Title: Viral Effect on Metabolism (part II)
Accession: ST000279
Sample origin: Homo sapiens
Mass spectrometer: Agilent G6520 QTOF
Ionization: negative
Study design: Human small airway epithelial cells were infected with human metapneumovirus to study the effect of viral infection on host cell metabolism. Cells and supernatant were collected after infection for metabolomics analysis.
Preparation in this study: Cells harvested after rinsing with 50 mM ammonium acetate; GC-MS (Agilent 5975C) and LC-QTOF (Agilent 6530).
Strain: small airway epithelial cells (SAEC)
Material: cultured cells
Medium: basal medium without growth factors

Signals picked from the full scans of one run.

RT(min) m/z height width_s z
19.02 320.063 5.0e4 9 1
19.02 302.053 2.9e4 9 1
19.02 342.045 2.2e4 10 1
19.02 358.018 6.2e3 9 -
19.02 240.053 5.9e3 9 -
19.10 338.990 2.7e4 10 1
19.12 360.971 8.7e3 10 -
19.17 276.224 9.3e3 309 1
19.22 253.022 8.8e3 222 -
19.24 442.017 2.0e4 10 1
19.25 408.282 5.8e3 324 -
19.39 481.977 1.5e4 9 1
19.39 285.048 1.1e4 157 -
19.42 258.923 6.8e3 156 -
19.44 194.942 1.3e4 171 -
19.54 482.961 2.7e4 9 1
19.54 504.941 8.8e3 9 -
19.60 116.964 8.4e3 317 -
19.70 505.988 1.2e5 22 1
19.70 527.968 3.4e4 22 1
19.72 549.949 7.9e3 22 1
19.74 543.942 1.1e4 22 -
19.75 426.022 1.6e4 22 -
19.87 173.959 1.2e4 166 -
19.87 232.926 1.2e4 113 -
19.95 173.952 1.3e4 4 -
19.95 283.230 7.1e3 4 -
19.97 175.037 1.4e5 4 -
19.97 265.119 2.5e4 4 1
19.97 232.904 1.3e4 4 -
19.97 285.063 1.1e4 5 -
19.99 119.024 1.8e4 5 -
19.99 208.057 1.0e4 4 -
19.99 276.189 7.8e3 4 -
19.99 247.032 7.0e3 4 -
20.00 121.035 9.0e4 6 -
20.00 116.969 9.4e3 5 -
20.09 121.031 8.8e4 215 1
20.10 165.021 1.0e5 205 -
20.14 77.042 6.2e3 174 -
